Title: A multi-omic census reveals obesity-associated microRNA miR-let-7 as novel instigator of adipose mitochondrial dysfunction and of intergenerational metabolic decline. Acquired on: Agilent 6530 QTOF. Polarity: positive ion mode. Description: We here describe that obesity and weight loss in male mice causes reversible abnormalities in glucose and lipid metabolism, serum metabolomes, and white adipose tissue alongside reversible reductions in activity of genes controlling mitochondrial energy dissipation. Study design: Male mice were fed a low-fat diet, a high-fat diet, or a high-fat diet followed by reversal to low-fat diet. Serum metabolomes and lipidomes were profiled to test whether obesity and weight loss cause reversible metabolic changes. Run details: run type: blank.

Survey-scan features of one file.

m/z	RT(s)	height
122.142	257	7.3e2
314.163	258	1.4e3
391.278	258	1.3e3
508.198	258	7.4e2
180.989	258	8.6e2
100.183	258	8.2e2
517.294	259	2.0e3
239.146	259	1.3e3
641.282	259	8.2e2
102.089	259	8.4e2
192.102	260	1.7e3
369.162	260	1.4e3
59.060	260	1.4e3
159.010	260	1.3e3
91.506	260	1.2e3
335.158	260	8.9e2
358.197	260	1.9e3
113.964	260	1.0e3
355.144	260	2.5e3
304.189	260	2.0e3
363.139	260	1.2e3
709.281	260	1.1e3
358.649	260	9.5e2
156.043	260	8.6e2
125.060	261	1.8e3
694.140	261	1.1e3
149.059	261	9.0e2
597.272	261	3.2e3
207.064	261	1.6e3
377.175	261	9.4e2
143.131	261	8.4e2
140.962	261	8.3e2
188.067	261	3.4e3
391.156	261	1.6e3
184.984	261	1.0e3
216.127	261	8.7e2
330.014	261	8.7e2
308.034	262	3.3e3
453.209	262	1.9e3
386.209	262	1.3e3
